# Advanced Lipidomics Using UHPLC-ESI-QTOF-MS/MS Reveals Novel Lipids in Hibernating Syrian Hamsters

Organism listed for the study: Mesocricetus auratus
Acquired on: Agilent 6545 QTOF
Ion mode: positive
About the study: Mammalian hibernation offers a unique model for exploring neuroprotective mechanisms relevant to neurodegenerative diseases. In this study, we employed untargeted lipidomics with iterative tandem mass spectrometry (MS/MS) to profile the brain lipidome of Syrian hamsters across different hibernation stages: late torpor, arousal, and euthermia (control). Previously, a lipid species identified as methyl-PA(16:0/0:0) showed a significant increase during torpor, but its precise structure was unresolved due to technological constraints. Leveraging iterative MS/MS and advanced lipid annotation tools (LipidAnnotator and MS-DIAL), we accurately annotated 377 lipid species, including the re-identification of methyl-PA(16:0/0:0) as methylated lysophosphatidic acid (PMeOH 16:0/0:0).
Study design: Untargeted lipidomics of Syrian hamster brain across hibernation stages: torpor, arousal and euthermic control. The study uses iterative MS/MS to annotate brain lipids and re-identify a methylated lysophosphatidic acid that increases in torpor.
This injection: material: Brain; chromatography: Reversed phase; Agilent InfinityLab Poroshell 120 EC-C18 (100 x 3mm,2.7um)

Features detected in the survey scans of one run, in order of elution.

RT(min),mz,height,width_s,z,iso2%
7.82,551.503,1.3e3,7,1,-
7.82,620.572,4.6e2,6,-,-
7.83,813.546,1.1e3,17,-,-
7.83,922.565,4.8e2,8,-,-
7.84,797.580,9.3e2,6,1,-
7.85,834.523,6.1e2,17,-,-
7.85,316.234,5.2e2,4,-,-
7.85,798.644,1.3e3,8,1,-
7.85,780.634,1.1e3,7,-,-
7.85,820.627,9.0e2,6,-,-
7.87,717.577,1.1e3,7,-,-
7.87,781.637,7.0e2,8,-,-
7.89,522.597,2.1e3,19,-,-
7.89,812.542,2.0e3,16,-,-
7.89,605.453,6.3e2,31,-,-
7.89,718.580,6.4e2,6,-,-
7.89,165.055,4.6e2,2,-,-
7.90,727.580,6.2e2,17,-,-
7.93,167.154,4.9e2,11,-,-
7.94,523.600,1.1e3,15,-,-
7.94,667.561,5.7e2,11,-,-
7.94,188.968,5.3e2,5,-,-
7.95,781.556,1.9e3,10,-,-
7.95,445.369,1.4e3,8,1,-
7.95,213.009,4.8e2,22,-,-
7.95,774.566,4.5e2,11,-,-
7.96,762.597,5.0e2,6,-,-
7.97,547.399,4.6e2,24,-,-
7.98,403.361,6.3e2,11,-,-
7.99,101.107,6.1e2,25,-,-
7.99,388.317,4.7e2,9,-,-
8.00,808.584,1.0e3,8,1,-
8.00,717.526,6.6e2,10,-,-
8.00,807.494,4.5e2,11,-,-
8.01,921.422,7.9e2,8,-,-
8.01,691.514,7.0e2,10,-,-
8.01,443.345,4.6e2,8,-,-
8.02,815.478,1.3e3,8,-,-
8.03,818.628,7.2e2,8,-,-
8.03,798.575,4.6e2,5,-,-
8.03,734.479,1.9e3,7,1,-
8.03,724.568,4.5e2,7,-,-
8.04,773.468,4.7e2,5,-,-
8.05,816.481,6.2e2,8,-,-
8.05,817.625,1.8e3,7,-,-
8.06,734.613,6.2e2,7,-,-
8.07,719.594,5.8e2,10,-,-
8.07,391.351,5.6e2,26,-,-
8.09,101.107,5.3e2,6,-,-
8.10,584.473,5.6e2,87,-,-
8.10,738.623,5.1e2,8,-,-
8.11,780.630,5.5e2,7,1,-
8.11,340.393,4.5e2,36,-,-
8.12,756.634,1.7e3,8,1,-
8.12,669.576,4.8e2,14,-,-
8.13,880.554,5.2e2,7,-,-
8.14,882.567,1.3e3,14,-,-
8.14,836.590,5.4e2,4,-,-
8.14,798.645,4.9e2,7,-,-
8.15,824.516,5.2e2,14,-,-
8.15,736.567,5.0e2,8,-,-
8.15,551.503,5.1e2,8,-,-
8.16,153.139,1.7e3,18,-,-
8.16,778.613,1.1e3,8,1,-
8.16,735.565,1.0e3,8,-,-
8.16,824.660,6.8e2,8,-,-
8.16,167.154,4.9e2,5,-,-
8.17,823.510,8.4e2,15,-,-
8.17,806.645,5.9e2,6,1,-
8.19,644.494,5.4e2,65,-,-
8.19,825.663,4.5e2,7,-,-
8.20,782.650,1.0e3,7,1,-
8.20,439.382,6.6e2,101,-,-
8.20,804.630,5.8e2,7,-,-
8.21,241.003,7.3e2,26,-,-
8.21,883.569,5.3e2,13,-,-
8.21,360.362,5.2e2,27,-,-
8.21,409.321,4.7e2,5,-,-
8.22,294.206,4.5e2,13,-,-
8.23,766.537,8.2e2,10,1,-
8.23,759.490,6.1e2,10,-,-
8.24,737.508,1.3e3,10,1,-
8.24,178.123,4.6e2,5,-,-
8.24,140.126,4.6e2,16,-,-
8.25,110.096,1.2e3,57,-,-
8.25,784.584,1.1e3,9,1,-
8.25,775.585,7.9e2,9,-,-
8.25,603.534,1.6e3,8,1,-
8.26,716.524,1.4e3,9,-,-
8.26,715.527,7.5e2,8,-,-
8.28,761.508,9.6e2,7,-,-
8.28,760.628,7.5e2,10,-,-
8.29,627.534,6.2e2,7,-,-
8.29,469.393,4.5e2,3,-,-
8.29,798.583,2.0e3,7,1,-
8.29,739.525,8.6e2,7,-,-
8.29,435.266,4.9e2,6,-,-
8.30,152.107,5.3e2,2,-,-
8.31,230.956,5.0e2,4,-,-
8.32,170.154,2.0e3,103,-,-
